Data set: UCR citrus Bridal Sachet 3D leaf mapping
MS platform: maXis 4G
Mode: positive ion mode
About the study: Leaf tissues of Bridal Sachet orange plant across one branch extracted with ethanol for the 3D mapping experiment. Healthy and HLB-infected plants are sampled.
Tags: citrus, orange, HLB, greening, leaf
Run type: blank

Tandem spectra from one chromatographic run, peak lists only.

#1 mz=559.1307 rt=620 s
169.0417, 1%
223.0642, 1%
225.0570, 4%
227.0397, 1%
268.9919, 2%
299.0767, 3%
301.0624, 2%
357.0612, 1%
371.1025, 2%
372.1013, 2%
373.1048, 7%
374.1040, 3%
375.1043, 2%
559.1294, 100%

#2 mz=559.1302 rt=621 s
223.0644, 5%
225.0445, 3%
225.0639, 4%
268.9930, 2%
356.0526, 2%
357.0710, 2%
371.0991, 9%
372.0971, 7%
373.0984, 14%
374.0981, 5%
375.0995, 3%
446.1136, 2%
557.3493, 2%
559.1314, 100%

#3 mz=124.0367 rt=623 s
122.9692, 3%
123.0794, 5%
123.9629, 41%
124.0068, 5%
124.0371, 28%
124.0876, 100%

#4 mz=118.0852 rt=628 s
94.9419, 6%
118.0847, 100%

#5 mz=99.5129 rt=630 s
99.0100, 39%
99.5138, 100%
100.0113, 34%

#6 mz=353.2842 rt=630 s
111.0500, 15%
113.0782, 12%
131.0912, 17%
145.1108, 15%
241.0910, 14%
254.2860, 11%
290.9729, 15%
307.2686, 14%
331.3048, 91%
332.3080, 32%
351.0011, 16%
351.0477, 12%
351.2375, 12%
353.2834, 100%

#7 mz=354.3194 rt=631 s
113.0962, 6%
121.1007, 7%
127.0970, 7%
155.1768, 6%
247.1232, 8%
251.2739, 7%
288.8752, 6%
295.2757, 11%
308.9484, 6%
331.3000, 65%
332.3055, 11%
348.8499, 6%
349.3073, 8%
354.3157, 100%

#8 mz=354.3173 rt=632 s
79.0209, 6%
168.0403, 7%
181.0757, 8%
245.2323, 14%
286.2639, 6%
295.2853, 7%
313.3060, 10%
314.2985, 9%
315.2761, 6%
317.9448, 7%
331.3007, 64%
332.3055, 16%
349.3113, 10%
354.3164, 100%

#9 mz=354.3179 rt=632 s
111.1154, 15%
117.0742, 59%
131.0906, 25%
132.9683, 14%
253.2896, 13%
253.3154, 13%
313.2848, 27%
331.2695, 36%
331.3062, 95%
332.3083, 46%
333.2915, 36%
342.3493, 22%
349.3106, 28%
354.3155, 100%

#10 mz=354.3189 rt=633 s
95.0147, 11%
99.1187, 7%
102.0354, 8%
121.0538, 8%
131.0893, 12%
313.2907, 20%
314.3156, 8%
331.3015, 74%
332.3045, 10%
332.8509, 10%
340.2538, 9%
349.3134, 14%
350.3202, 14%
354.3177, 100%

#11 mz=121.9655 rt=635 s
117.9561, 7%
121.9659, 100%

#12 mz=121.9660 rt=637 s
101.9398, 4%
119.0303, 7%
121.9660, 100%

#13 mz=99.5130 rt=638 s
89.5188, 27%
96.0113, 23%
97.0091, 100%
99.5165, 47%

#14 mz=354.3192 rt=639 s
117.0709, 14%
167.1139, 8%
181.1960, 10%
263.8320, 8%
272.9834, 8%
280.0818, 9%
285.0093, 7%
294.1569, 9%
313.2910, 39%
331.3004, 76%
331.9200, 7%
332.2984, 16%
349.3144, 14%
354.3167, 100%

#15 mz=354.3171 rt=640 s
76.0277, 14%
95.0012, 15%
147.0960, 16%
177.1406, 17%
227.9151, 11%
237.0926, 13%
261.2292, 11%
290.9716, 20%
313.2929, 53%
331.3050, 100%
332.3146, 16%
332.9625, 14%
349.3199, 17%
354.3206, 43%

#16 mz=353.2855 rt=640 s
96.9226, 9%
113.0795, 9%
117.0717, 15%
139.0942, 14%
184.9741, 9%
204.9857, 16%
262.9110, 9%
313.2878, 21%
313.3184, 9%
331.3003, 100%
339.1906, 12%
349.2942, 9%
349.3281, 12%
353.2857, 94%

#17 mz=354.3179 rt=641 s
79.0229, 11%
85.1006, 9%
123.0539, 7%
131.0905, 10%
147.0810, 9%
191.1434, 7%
257.9651, 8%
265.1341, 10%
291.9122, 8%
295.2722, 7%
331.3001, 64%
332.3049, 26%
335.2513, 7%
354.3153, 100%

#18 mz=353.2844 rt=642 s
77.0031, 12%
81.0680, 15%
93.0396, 20%
99.0676, 15%
131.0958, 16%
161.0934, 16%
201.1696, 15%
214.9974, 15%
293.2624, 16%
294.0111, 14%
302.9676, 14%
331.2998, 100%
331.9040, 25%
353.2885, 40%

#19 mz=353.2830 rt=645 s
95.0151, 19%
95.0882, 20%
99.0601, 33%
121.0683, 19%
149.0948, 34%
281.6971, 21%
310.1884, 27%
311.2848, 21%
313.2962, 56%
331.3012, 100%
332.3033, 39%
335.8375, 21%
349.3170, 28%
350.3773, 27%

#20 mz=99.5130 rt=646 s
79.0004, 73%
88.0058, 90%
96.0041, 63%
98.0073, 100%

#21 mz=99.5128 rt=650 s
89.5385, 66%
97.0098, 100%
97.0330, 75%

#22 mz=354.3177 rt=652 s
80.9499, 6%
98.0510, 12%
115.0745, 12%
117.0698, 21%
243.2115, 11%
248.9809, 9%
261.8574, 9%
273.2129, 7%
313.2889, 15%
314.3045, 10%
326.1146, 12%
331.3003, 100%
332.3138, 20%
354.3148, 50%

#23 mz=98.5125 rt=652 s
74.9374, 13%
78.9287, 22%
87.0046, 33%
96.0084, 40%
97.0101, 100%

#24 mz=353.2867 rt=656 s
77.0091, 15%
113.0789, 20%
117.0730, 14%
129.0727, 9%
139.0295, 16%
140.9593, 14%
146.1083, 9%
159.0773, 13%
160.0184, 12%
305.9688, 11%
313.2994, 22%
331.3039, 100%
332.3068, 36%
349.3124, 14%

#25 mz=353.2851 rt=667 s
75.0250, 4%
139.1463, 5%
140.1497, 4%
147.0782, 6%
151.1036, 5%
177.1243, 4%
219.0922, 4%
257.8521, 4%
260.8279, 4%
295.2788, 5%
313.2776, 4%
331.3043, 37%
332.2982, 6%
353.2863, 100%

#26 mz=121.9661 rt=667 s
100.5106, 11%
121.9654, 100%

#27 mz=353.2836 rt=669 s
95.0905, 12%
125.0721, 16%
235.2306, 10%
295.2857, 10%
296.0952, 14%
296.2805, 11%
309.9463, 12%
313.2912, 11%
313.3133, 10%
331.2996, 100%
332.2990, 12%
349.3090, 15%
351.1687, 13%
353.2864, 73%

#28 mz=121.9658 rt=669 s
100.5117, 9%
103.9541, 5%
107.0382, 10%
118.5146, 9%
118.5320, 8%
121.9648, 100%

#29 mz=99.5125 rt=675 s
87.0046, 36%
90.9415, 29%
97.0098, 100%
98.0020, 34%

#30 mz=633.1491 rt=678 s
223.0621, 3%
224.0669, 1%
268.9776, 1%
356.0771, 2%
358.0694, 2%
371.0981, 6%
372.1048, 7%
373.1023, 9%
374.0914, 2%
375.1115, 2%
446.1289, 2%
447.1102, 4%
448.1250, 2%
633.1500, 100%

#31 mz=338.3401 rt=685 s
83.0882, 12%
136.1103, 7%
152.0363, 9%
219.8701, 9%
237.2515, 7%
274.8388, 7%
276.8752, 8%
288.0460, 10%
303.3053, 8%
321.3203, 10%
338.3368, 100%

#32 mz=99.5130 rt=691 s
88.0061, 43%
97.0099, 100%
99.5157, 50%

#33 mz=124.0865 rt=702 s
113.9628, 2%
124.0867, 100%

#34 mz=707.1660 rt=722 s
211.0091, 2%
225.0372, 4%
227.0547, 2%
345.1281, 2%
357.0574, 2%
360.0278, 2%
371.1078, 3%
372.1142, 3%
373.1020, 3%
441.2968, 3%
445.0811, 2%
579.9963, 2%
664.0793, 2%
707.1688, 100%

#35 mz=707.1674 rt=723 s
223.0621, 2%
299.0716, 2%
301.0611, 2%
357.0611, 2%
371.1060, 5%
372.1068, 2%
373.1040, 3%
374.1042, 1%
375.0924, 2%
431.0901, 1%
445.1151, 2%
447.1153, 2%
702.2078, 1%
707.1687, 100%

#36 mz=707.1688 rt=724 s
285.0113, 2%
297.0883, 2%
299.0552, 1%
300.0621, 2%
301.0616, 2%
356.0681, 3%
357.0672, 1%
371.1022, 3%
372.1017, 2%
373.0977, 3%
431.0891, 2%
447.1172, 5%
448.1194, 2%
707.1691, 100%

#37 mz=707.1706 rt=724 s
223.0594, 1%
226.0427, 1%
297.0745, 4%
301.0616, 2%
320.0893, 1%
355.0724, 2%
357.0764, 2%
371.1010, 4%
372.0980, 2%
373.0973, 3%
374.1034, 2%
447.1241, 2%
579.9818, 2%
707.1691, 100%

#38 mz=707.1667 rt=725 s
75.0449, 3%
301.0574, 5%
304.0552, 4%
331.1865, 5%
371.1012, 5%
372.1019, 5%
374.1032, 4%
448.1176, 3%
576.6870, 4%
609.7217, 4%
669.4379, 4%
687.3992, 3%
689.7823, 4%
707.1707, 100%

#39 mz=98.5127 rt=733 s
77.9996, 100%
87.0055, 82%

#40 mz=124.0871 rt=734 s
83.0623, 2%
124.0872, 100%

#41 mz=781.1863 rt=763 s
299.0605, 8%
355.0756, 4%
357.0612, 4%
371.0970, 9%
372.0925, 5%
373.0984, 11%
374.0905, 4%
429.0800, 3%
430.0839, 3%
445.1210, 4%
447.1249, 4%
693.9819, 5%
736.0582, 3%
781.1884, 100%

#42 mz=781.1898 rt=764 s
223.0621, 5%
225.0405, 3%
299.0581, 4%
300.0625, 4%
355.0656, 3%
356.0782, 3%
357.0708, 3%
371.0999, 6%
372.1011, 7%
373.1016, 5%
445.1240, 3%
447.1234, 4%
693.9999, 3%
781.1892, 100%

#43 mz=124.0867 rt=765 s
83.0558, 1%
124.0865, 100%

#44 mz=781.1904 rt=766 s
284.7937, 7%
285.0003, 7%
299.0623, 8%
371.1015, 16%
372.0988, 13%
373.0977, 9%
429.9537, 7%
445.1205, 14%
447.1241, 7%
693.9851, 9%
694.0405, 9%
736.0909, 8%
736.9490, 7%
781.1899, 100%

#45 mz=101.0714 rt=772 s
80.0003, 11%
101.0703, 100%

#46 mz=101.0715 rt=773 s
101.0718, 100%

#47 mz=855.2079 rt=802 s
167.0540, 17%
285.0160, 11%
286.0083, 14%
301.0529, 11%
355.0753, 12%
356.0703, 15%
357.0651, 14%
371.1019, 23%
372.0993, 13%
373.0953, 12%
445.1278, 10%
447.1197, 17%
448.1226, 12%
855.2037, 100%

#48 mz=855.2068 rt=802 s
225.0418, 12%
285.0063, 7%
299.0643, 12%
355.0709, 9%
356.0693, 10%
357.0672, 9%
359.0313, 9%
371.1015, 14%
372.0995, 18%
373.0980, 12%
445.1177, 7%
446.1170, 8%
447.1153, 7%
855.2051, 100%

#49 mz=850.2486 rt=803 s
223.0624, 32%
225.0419, 33%
285.0088, 38%
297.0803, 37%
299.0602, 67%
300.0569, 23%
355.0688, 100%
356.0650, 30%
357.0666, 28%
359.0294, 50%
371.1024, 84%
372.0993, 26%
445.1156, 43%
446.1201, 22%

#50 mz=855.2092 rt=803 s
223.0626, 7%
285.0092, 6%
299.0592, 12%
355.0686, 10%
356.0722, 8%
357.0677, 9%
360.0305, 6%
371.1025, 17%
372.1015, 17%
373.0981, 16%
429.0830, 6%
445.1201, 11%
447.1178, 9%
855.2061, 100%

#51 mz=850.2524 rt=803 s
223.0645, 45%
225.0416, 46%
266.9967, 29%
285.0090, 26%
299.0633, 84%
355.0692, 100%
356.0672, 34%
359.0306, 42%
371.1018, 84%
372.0988, 48%
373.0958, 30%
429.0902, 34%
445.1190, 42%
808.0032, 30%

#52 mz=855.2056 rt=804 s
223.0625, 12%
239.0913, 5%
297.0842, 9%
299.0615, 11%
300.0592, 10%
355.0689, 19%
356.0663, 7%
357.0645, 12%
371.0999, 16%
372.1026, 18%
373.0991, 20%
445.1178, 8%
446.1181, 10%
855.2087, 100%

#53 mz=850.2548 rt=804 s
224.0620, 18%
285.0105, 54%
299.0586, 100%
300.0594, 18%
341.0145, 19%
355.0677, 84%
356.0695, 27%
357.0688, 17%
359.0315, 31%
360.0280, 27%
371.0984, 83%
445.1219, 61%
446.1158, 23%
807.9988, 45%

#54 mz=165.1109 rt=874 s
84.9599, 8%
123.9561, 10%
125.0860, 9%
148.0861, 27%
149.0894, 5%
161.0780, 8%
165.1135, 100%

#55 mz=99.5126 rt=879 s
76.9335, 2%
78.9989, 4%
88.0062, 26%
89.0037, 14%
96.0165, 5%
97.0096, 100%
97.1184, 5%
98.0073, 40%

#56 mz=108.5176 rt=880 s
74.9323, 2%
80.9432, 3%
88.0066, 7%
97.0119, 13%
97.0329, 3%
97.9479, 2%
98.0139, 100%
98.9473, 3%
99.0056, 3%
100.0138, 3%
101.0196, 2%
104.0339, 4%
105.9876, 2%
106.0177, 6%

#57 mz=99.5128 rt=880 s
79.0022, 3%
86.9420, 1%
87.8834, 1%
88.0043, 35%
89.0039, 6%
90.0005, 2%
91.9424, 1%
93.9604, 2%
97.0096, 100%
97.1277, 2%
98.0075, 25%

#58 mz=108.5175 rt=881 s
80.9407, 3%
87.0052, 9%
89.0030, 4%
89.9503, 3%
94.9578, 5%
95.9491, 5%
96.0107, 8%
97.0161, 6%
97.9154, 3%
98.0133, 100%
98.9440, 8%

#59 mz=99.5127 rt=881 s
79.0037, 5%
79.9984, 2%
83.0798, 2%
86.9413, 2%
87.0729, 4%
88.0044, 27%
89.0043, 8%
89.9358, 2%
92.9500, 5%
96.0078, 7%
97.0096, 100%
98.0074, 19%

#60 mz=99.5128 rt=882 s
74.9361, 4%
78.9995, 8%
87.0046, 30%
87.9738, 4%
88.0030, 11%
88.0243, 14%
88.0585, 5%
89.0015, 8%
96.0112, 28%
97.0096, 100%
97.0292, 18%
97.0983, 5%
98.0065, 20%

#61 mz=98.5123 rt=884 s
77.0015, 3%
79.0151, 3%
86.0081, 4%
87.0045, 84%
88.0067, 3%
88.0236, 4%
89.9683, 2%
95.0162, 6%
96.0093, 100%
97.0107, 15%

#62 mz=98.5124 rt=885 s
77.9998, 10%
78.0611, 3%
86.0070, 6%
87.0046, 100%
87.9374, 2%
88.0052, 4%
88.0225, 2%
89.9432, 2%
90.9600, 2%
95.0112, 6%
96.0101, 74%
97.0100, 15%

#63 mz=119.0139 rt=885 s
90.9584, 33%
91.9563, 24%
94.9447, 62%
95.0129, 26%
96.0098, 21%
100.0209, 54%
103.9508, 21%
104.0196, 21%
107.0198, 51%
107.9498, 20%
108.0161, 23%
108.0383, 64%
113.9645, 100%
119.0128, 99%

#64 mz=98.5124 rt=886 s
78.0002, 4%
79.0003, 2%
86.0091, 7%
87.0045, 100%
88.0031, 3%
88.0244, 5%
88.9463, 2%
90.0051, 2%
90.9473, 7%
95.0113, 11%
96.0095, 96%
97.0120, 8%

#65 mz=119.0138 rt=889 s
83.9298, 28%
87.0065, 52%
88.0079, 34%
88.0255, 32%
91.9644, 27%
94.9438, 48%
97.0290, 100%
101.1395, 39%
105.0134, 44%
106.0333, 76%
107.0211, 37%
113.9651, 79%
114.0209, 45%
117.0455, 32%

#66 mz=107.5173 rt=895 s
77.0028, 52%
86.0077, 67%
88.9330, 31%
94.9229, 47%
94.9961, 31%
95.0082, 43%
96.0066, 72%
97.0285, 48%
105.0140, 100%

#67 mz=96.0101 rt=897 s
77.9585, 4%
78.0022, 2%
78.9976, 2%
86.0075, 20%
87.0055, 100%
88.0053, 3%
88.0225, 2%
89.9403, 3%
90.9494, 3%
94.0070, 2%
96.0105, 46%

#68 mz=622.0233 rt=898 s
146.0989, 13%
180.9710, 10%
245.9339, 11%
247.9292, 11%
248.0078, 10%
258.2810, 10%
267.9455, 12%
270.0085, 8%
332.9286, 11%
518.1517, 11%
538.6149, 14%
551.1971, 11%
620.3314, 9%
622.0302, 100%

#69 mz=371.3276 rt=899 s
177.1150, 12%
227.0346, 12%
233.1602, 12%
243.0719, 14%
254.2518, 17%
261.9555, 11%
268.2605, 100%
279.1978, 12%
293.1863, 14%
298.8712, 14%
328.9904, 11%
350.0060, 17%
357.2188, 25%
369.2977, 24%

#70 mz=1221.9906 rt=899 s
413.0805, 11%
496.1507, 10%
511.2744, 14%
549.9440, 10%
553.9433, 12%
601.7314, 14%
711.9469, 10%
715.9623, 16%
895.9730, 10%
944.6468, 10%
997.3811, 14%
1017.4296, 11%
1107.5325, 12%
1221.9841, 100%

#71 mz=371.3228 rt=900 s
83.0515, 17%
84.9587, 16%
204.0279, 13%
232.1386, 16%
254.2413, 48%
255.2358, 19%
268.2633, 100%
269.2681, 21%
339.0552, 28%
344.0916, 14%
350.1331, 13%
351.0714, 16%
353.2978, 13%
369.3602, 16%

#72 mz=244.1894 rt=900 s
111.0469, 17%
128.1098, 21%
135.0513, 19%
141.9599, 18%
180.1764, 21%
181.1552, 21%
199.9329, 19%
201.9706, 29%
201.9965, 22%
207.1418, 36%
215.9119, 18%
219.0377, 18%
226.1816, 100%
227.1812, 20%
